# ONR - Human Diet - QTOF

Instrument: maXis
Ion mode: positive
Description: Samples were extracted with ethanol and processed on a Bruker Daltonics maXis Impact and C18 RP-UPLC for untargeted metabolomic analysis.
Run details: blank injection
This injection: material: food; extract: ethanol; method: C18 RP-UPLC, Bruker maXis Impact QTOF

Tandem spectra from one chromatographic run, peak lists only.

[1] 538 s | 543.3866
mass=486.3021, ab=5
mass=543.3881, ab=100

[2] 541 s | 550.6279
mass=223.0627, ab=13
mass=225.0425, ab=4
mass=266.9972, ab=3
mass=281.0491, ab=5
mass=285.0116, ab=6
mass=298.3492, ab=2
mass=299.0602, ab=8
mass=355.0677, ab=13
mass=371.0999, ab=3
mass=550.6293, ab=100

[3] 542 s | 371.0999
mass=73.0472, ab=36
mass=149.0442, ab=16
mass=266.9984, ab=86
mass=267.9979, ab=28
mass=268.9825, ab=23
mass=281.0518, ab=24
mass=285.0096, ab=100
mass=286.0098, ab=16
mass=299.0616, ab=36
mass=368.4276, ab=26

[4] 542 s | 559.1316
mass=223.0646, ab=3
mass=225.0595, ab=4
mass=283.0498, ab=3
mass=287.0081, ab=3
mass=301.0591, ab=3
mass=355.0687, ab=2
mass=356.0694, ab=2
mass=357.0680, ab=7
mass=358.0697, ab=2
mass=559.1309, ab=100

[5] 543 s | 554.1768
mass=223.0647, ab=21
mass=225.0433, ab=16
mass=281.0473, ab=12
mass=285.0076, ab=12
mass=298.3464, ab=9
mass=299.0598, ab=11
mass=355.0674, ab=29
mass=550.6313, ab=42
mass=551.6329, ab=100
mass=552.6319, ab=28

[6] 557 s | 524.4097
mass=184.0710, ab=4
mass=205.0819, ab=3
mass=209.0805, ab=5
mass=267.1205, ab=4
mass=522.5974, ab=100

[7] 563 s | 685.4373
mass=123.0400, ab=7
mass=331.2982, ab=6
mass=353.2836, ab=100
mass=354.2869, ab=23
mass=355.2821, ab=5
mass=685.4338, ab=92

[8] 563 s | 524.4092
mass=77.0050, ab=3
mass=167.0070, ab=2
mass=167.0339, ab=3
mass=209.0825, ab=4
mass=505.9040, ab=3
mass=522.2714, ab=3
mass=522.5957, ab=100

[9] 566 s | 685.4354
mass=312.2993, ab=4
mass=331.3019, ab=7
mass=353.2845, ab=100
mass=354.2866, ab=21
mass=523.4119, ab=13
mass=685.4348, ab=85

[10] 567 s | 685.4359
mass=267.0009, ab=3
mass=309.1400, ab=3
mass=309.1678, ab=3
mass=331.3045, ab=6
mass=353.2858, ab=75
mass=354.2863, ab=11
mass=355.2866, ab=4
mass=366.7718, ab=4
mass=523.9105, ab=5
mass=685.4365, ab=100

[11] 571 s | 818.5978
mass=146.9804, ab=14
mass=184.0730, ab=100
mass=185.0737, ab=6
mass=630.5507, ab=7
mass=631.5671, ab=24
mass=632.5710, ab=7
mass=635.5376, ab=6
mass=759.5248, ab=17
mass=760.5331, ab=9
mass=818.6036, ab=11

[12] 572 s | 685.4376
mass=353.2845, ab=36
mass=354.2864, ab=11
mass=355.2924, ab=2
mass=356.2902, ab=1
mass=524.4210, ab=2
mass=685.4371, ab=100

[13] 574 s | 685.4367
mass=353.2850, ab=31
mass=354.2888, ab=9
mass=355.2811, ab=2
mass=403.1938, ab=1
mass=683.4325, ab=1
mass=685.4357, ab=100

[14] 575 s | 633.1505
mass=223.0632, ab=2
mass=224.0649, ab=1
mass=225.0600, ab=2
mass=287.0083, ab=1
mass=355.0719, ab=4
mass=356.0711, ab=2
mass=357.0695, ab=5
mass=358.0689, ab=2
mass=373.0978, ab=1
mass=633.1500, ab=100

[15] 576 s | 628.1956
mass=223.0640, ab=53
mass=225.0429, ab=23
mass=266.9987, ab=29
mass=281.0503, ab=29
mass=285.0103, ab=27
mass=299.0627, ab=32
mass=355.0696, ab=100
mass=356.0697, ab=37
mass=357.0672, ab=18
mass=371.0999, ab=17

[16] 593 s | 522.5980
mass=184.0728, ab=8
mass=184.8914, ab=2
mass=270.3160, ab=4
mass=298.3442, ab=2
mass=520.5152, ab=2
mass=522.5969, ab=100

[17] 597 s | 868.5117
mass=104.1072, ab=7
mass=184.0746, ab=22
mass=305.9807, ab=100
mass=306.9827, ab=27
mass=307.9854, ab=7
mass=605.5551, ab=11
mass=685.6137, ab=13
mass=686.6180, ab=7
mass=866.5036, ab=11
mass=868.5136, ab=44

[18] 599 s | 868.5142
mass=104.1069, ab=7
mass=184.0748, ab=13
mass=303.9869, ab=7
mass=305.9801, ab=100
mass=306.9803, ab=20
mass=605.5510, ab=8
mass=685.6088, ab=14
mass=808.5820, ab=6
mass=866.5182, ab=7
mass=868.5139, ab=51

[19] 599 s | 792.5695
mass=184.0731, ab=100
mass=185.0770, ab=7
mass=339.2917, ab=5
mass=341.3058, ab=6
mass=352.2857, ab=5
mass=604.5386, ab=10
mass=605.5497, ab=94
mass=606.5534, ab=42
mass=607.5563, ab=8
mass=735.5316, ab=4

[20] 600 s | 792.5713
mass=184.0732, ab=100
mass=185.0767, ab=7
mass=265.2508, ab=5
mass=341.3069, ab=4
mass=352.2838, ab=4
mass=604.5368, ab=8
mass=605.5501, ab=75
mass=606.5520, ab=39
mass=607.5541, ab=6
mass=735.5329, ab=4

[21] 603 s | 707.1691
mass=184.0724, ab=8
mass=223.0639, ab=4
mass=343.0136, ab=3
mass=355.0681, ab=8
mass=356.0678, ab=4
mass=357.0672, ab=6
mass=431.0895, ab=4
mass=565.5506, ab=3
mass=566.5562, ab=3
mass=707.1689, ab=100

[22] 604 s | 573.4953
mass=184.0710, ab=5
mass=309.1723, ab=5
mass=571.4187, ab=13
mass=573.4976, ab=100

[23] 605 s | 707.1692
mass=184.0726, ab=2
mass=223.0635, ab=2
mass=299.0611, ab=2
mass=355.0697, ab=4
mass=356.0689, ab=4
mass=357.0684, ab=4
mass=361.0272, ab=2
mass=373.0984, ab=1
mass=431.0856, ab=2
mass=707.1680, ab=100

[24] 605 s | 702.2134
mass=223.0637, ab=39
mass=281.0515, ab=27
mass=285.0094, ab=25
mass=299.0623, ab=34
mass=341.0186, ab=26
mass=355.0699, ab=100
mass=356.0705, ab=30
mass=359.0280, ab=28
mass=371.1024, ab=19
mass=429.0874, ab=20

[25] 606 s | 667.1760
mass=147.0649, ab=26
mass=149.0444, ab=36
mass=221.0839, ab=24
mass=225.0419, ab=29
mass=239.0948, ab=21
mass=341.0177, ab=61
mass=355.0707, ab=30
mass=359.0273, ab=100
mass=360.0292, ab=29
mass=429.0880, ab=28

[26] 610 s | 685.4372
mass=223.0639, ab=5
mass=284.8149, ab=6
mass=355.0722, ab=6
mass=371.1020, ab=4
mass=685.4354, ab=100

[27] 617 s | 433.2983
mass=164.9853, ab=40
mass=179.0006, ab=100
mass=180.0007, ab=16
mass=180.9801, ab=24
mass=194.9959, ab=46
mass=197.0108, ab=32
mass=210.9906, ab=18
mass=213.0062, ab=29
mass=214.9871, ab=18
mass=229.0018, ab=27

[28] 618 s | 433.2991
mass=164.9853, ab=70
mass=179.0007, ab=100
mass=180.0010, ab=25
mass=180.9792, ab=58
mass=194.9953, ab=92
mass=197.0108, ab=55
mass=210.9916, ab=30
mass=213.0069, ab=40
mass=229.0008, ab=48
mass=249.0779, ab=22

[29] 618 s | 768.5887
mass=86.0968, ab=4
mass=146.9806, ab=7
mass=184.0730, ab=100
mass=185.0759, ab=4
mass=195.0015, ab=5
mass=563.5388, ab=6
mass=585.5206, ab=3
mass=709.5132, ab=17
mass=710.5190, ab=6
mass=768.5884, ab=15

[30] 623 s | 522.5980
mass=95.0854, ab=2
mass=184.0725, ab=6
mass=209.0765, ab=2
mass=270.3163, ab=2
mass=298.3401, ab=2
mass=522.5985, ab=100

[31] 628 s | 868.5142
mass=104.1064, ab=5
mass=184.0721, ab=20
mass=305.9797, ab=100
mass=306.9809, ab=21
mass=605.5471, ab=9
mass=685.6035, ab=18
mass=808.5754, ab=7
mass=864.6815, ab=5
mass=868.5142, ab=47

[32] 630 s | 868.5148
mass=146.9812, ab=6
mass=184.0742, ab=15
mass=303.9875, ab=10
mass=305.9810, ab=100
mass=306.9797, ab=11
mass=603.5269, ab=5
mass=606.5478, ab=8
mass=685.6176, ab=9
mass=866.5313, ab=9
mass=868.5145, ab=50

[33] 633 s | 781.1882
mass=184.0735, ab=23
mass=223.0644, ab=3
mass=281.0515, ab=3
mass=299.0634, ab=3
mass=341.0179, ab=3
mass=355.0688, ab=8
mass=356.0721, ab=6
mass=357.0681, ab=9
mass=373.0967, ab=4
mass=781.1877, ab=100

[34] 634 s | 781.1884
mass=184.0734, ab=27
mass=223.0634, ab=5
mass=281.0512, ab=5
mass=299.0622, ab=6
mass=355.0702, ab=10
mass=356.0689, ab=8
mass=357.0692, ab=10
mass=358.0712, ab=4
mass=372.1003, ab=3
mass=781.1874, ab=100

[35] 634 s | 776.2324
mass=184.0732, ab=100
mass=223.0636, ab=29
mass=299.0626, ab=26
mass=341.0175, ab=17
mass=355.0694, ab=72
mass=356.0704, ab=22
mass=357.0674, ab=16
mass=359.0288, ab=17
mass=371.1015, ab=18
mass=429.0873, ab=17

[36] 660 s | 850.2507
mass=223.0644, ab=22
mass=281.0506, ab=19
mass=299.0625, ab=22
mass=341.0175, ab=16
mass=355.0699, ab=100
mass=356.0706, ab=32
mass=357.0683, ab=21
mass=359.0283, ab=26
mass=371.1005, ab=39
mass=429.0876, ab=24

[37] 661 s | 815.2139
mass=147.0652, ab=17
mass=149.0446, ab=22
mass=221.0845, ab=34
mass=239.0952, ab=35
mass=281.0505, ab=30
mass=285.0098, ab=27
mass=299.0617, ab=52
mass=355.0700, ab=100
mass=356.0698, ab=31
mass=357.0683, ab=18

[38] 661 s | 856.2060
mass=223.0633, ab=12
mass=299.0644, ab=13
mass=355.0698, ab=31
mass=356.0716, ab=29
mass=357.0681, ab=33
mass=358.0699, ab=17
mass=371.1018, ab=10
mass=373.0972, ab=13
mass=431.0876, ab=11
mass=856.2075, ab=100

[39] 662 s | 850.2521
mass=223.0648, ab=23
mass=285.0119, ab=17
mass=299.0621, ab=25
mass=341.0184, ab=18
mass=355.0699, ab=100
mass=356.0714, ab=35
mass=357.0677, ab=19
mass=359.0286, ab=27
mass=371.1023, ab=31
mass=429.0882, ab=19

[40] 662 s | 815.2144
mass=184.0735, ab=46
mass=221.0837, ab=36
mass=239.0954, ab=37
mass=281.0489, ab=34
mass=285.0110, ab=21
mass=299.0625, ab=46
mass=341.0209, ab=23
mass=355.0706, ab=100
mass=356.0696, ab=38
mass=359.0316, ab=21

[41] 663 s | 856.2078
mass=223.0633, ab=30
mass=285.0119, ab=17
mass=299.0635, ab=25
mass=300.0642, ab=16
mass=355.0709, ab=48
mass=356.0723, ab=36
mass=357.0682, ab=50
mass=358.0693, ab=21
mass=373.1004, ab=25
mass=856.2068, ab=100

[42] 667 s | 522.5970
mass=184.0710, ab=6
mass=190.9005, ab=8
mass=223.0635, ab=6
mass=298.3469, ab=5
mass=522.5957, ab=100

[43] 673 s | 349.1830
mass=347.1681, ab=13
mass=349.1842, ab=100

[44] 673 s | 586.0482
mass=80.9489, ab=7
mass=117.9609, ab=6
mass=310.3099, ab=6
mass=433.9774, ab=6
mass=455.9787, ab=5
mass=475.9919, ab=15
mass=558.0154, ab=100
mass=586.0445, ab=36

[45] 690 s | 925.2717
mass=223.0636, ab=19
mass=299.0612, ab=21
mass=341.0169, ab=19
mass=355.0691, ab=100
mass=356.0707, ab=36
mass=357.0682, ab=22
mass=359.0290, ab=29
mass=371.1016, ab=48
mass=372.1019, ab=18
mass=429.0891, ab=33

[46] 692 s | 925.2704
mass=223.0645, ab=22
mass=281.0512, ab=18
mass=299.0596, ab=17
mass=341.0160, ab=17
mass=355.0697, ab=100
mass=356.0718, ab=25
mass=357.0689, ab=26
mass=359.0314, ab=28
mass=371.1015, ab=43
mass=429.0884, ab=35

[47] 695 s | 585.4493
mass=123.0417, ab=5
mass=163.0702, ab=3
mass=209.0817, ab=6
mass=475.9893, ab=3
mass=529.3889, ab=7
mass=558.0121, ab=11
mass=559.0134, ab=4
mass=582.2864, ab=3
mass=583.4949, ab=3
mass=585.4484, ab=100

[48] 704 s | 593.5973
mass=181.0824, ab=4
mass=309.3255, ab=23
mass=310.3098, ab=100
mass=311.3148, ab=26
mass=327.3354, ab=38
mass=328.3419, ab=7
mass=355.3724, ab=3
mass=590.4320, ab=4
mass=591.4091, ab=3
mass=593.6028, ab=7

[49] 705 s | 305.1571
mass=167.9937, ab=4
mass=303.1060, ab=4
mass=303.1393, ab=13
mass=305.1560, ab=100

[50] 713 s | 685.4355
mass=685.4356, ab=100

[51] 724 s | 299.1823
mass=253.1786, ab=25
mass=254.1794, ab=5
mass=299.1833, ab=100

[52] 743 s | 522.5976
mass=64.9788, ab=3
mass=115.9657, ab=3
mass=271.1120, ab=3
mass=298.3488, ab=3
mass=519.2733, ab=4
mass=519.3406, ab=3
mass=520.2750, ab=2
mass=522.5969, ab=100

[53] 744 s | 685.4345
mass=219.0990, ab=4
mass=685.4358, ab=100

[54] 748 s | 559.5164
mass=158.9647, ab=5
mass=161.0172, ab=3
mass=197.0785, ab=4
mass=409.2182, ab=3
mass=492.9973, ab=3
mass=559.5178, ab=100

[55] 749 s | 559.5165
mass=90.9772, ab=11
mass=107.9669, ab=5
mass=158.9657, ab=8
mass=559.5191, ab=100

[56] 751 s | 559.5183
mass=90.9769, ab=5
mass=123.0403, ab=6
mass=158.9648, ab=5
mass=204.9881, ab=5
mass=557.3596, ab=8
mass=559.5162, ab=100

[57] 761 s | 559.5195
mass=132.9854, ab=6
mass=137.0571, ab=5
mass=158.9626, ab=8
mass=222.9759, ab=5
mass=223.0925, ab=5
mass=251.1275, ab=6
mass=559.5159, ab=100

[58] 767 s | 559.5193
mass=90.9796, ab=6
mass=123.0403, ab=7
mass=158.9643, ab=6
mass=217.1037, ab=9
mass=235.1275, ab=7
mass=557.4305, ab=6
mass=559.5149, ab=100

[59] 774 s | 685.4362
mass=197.0758, ab=5
mass=683.4260, ab=5
mass=685.4340, ab=100

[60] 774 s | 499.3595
mass=90.9768, ab=7
mass=158.9633, ab=17
mass=177.0890, ab=9
mass=197.0795, ab=6
mass=226.9488, ab=14
mass=239.0875, ab=6
mass=497.2180, ab=8
mass=497.2556, ab=8
mass=497.3505, ab=6
mass=499.3602, ab=100

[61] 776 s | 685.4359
mass=158.9651, ab=4
mass=683.4260, ab=8
mass=685.4378, ab=100

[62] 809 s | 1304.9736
mass=622.0309, ab=13
mass=683.9519, ab=24
mass=685.9564, ab=15
mass=701.9617, ab=100
mass=702.9669, ab=22
mass=703.9627, ab=48
mass=704.9596, ab=10
mass=711.9548, ab=34
mass=713.9578, ab=13
mass=1304.9742, ab=22

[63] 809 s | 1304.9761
mass=602.0261, ab=7
mass=622.0349, ab=17
mass=683.9479, ab=23
mass=685.9487, ab=10
mass=701.9631, ab=100
mass=702.9633, ab=16
mass=703.9586, ab=44
mass=711.9574, ab=24
mass=713.9505, ab=17
mass=1304.9753, ab=23

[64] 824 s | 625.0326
mass=393.9704, ab=2
mass=413.9754, ab=2
mass=455.9878, ab=2
mass=475.9931, ab=2
mass=477.9895, ab=5
mass=540.0063, ab=11
mass=541.0076, ab=2
mass=558.0177, ab=4
mass=622.0287, ab=100
mass=623.0315, ab=19

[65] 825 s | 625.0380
mass=393.9705, ab=2
mass=413.9761, ab=2
mass=415.9716, ab=2
mass=455.9872, ab=2
mass=475.9938, ab=2
mass=477.9892, ab=4
mass=540.0061, ab=11
mass=558.0170, ab=4
mass=622.0286, ab=100
mass=623.0313, ab=19

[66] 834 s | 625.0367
mass=393.9708, ab=3
mass=413.9770, ab=1
mass=455.9870, ab=2
mass=475.9940, ab=2
mass=477.9890, ab=4
mass=540.0064, ab=11
mass=541.0087, ab=2
mass=558.0165, ab=4
mass=622.0285, ab=100
mass=623.0314, ab=19
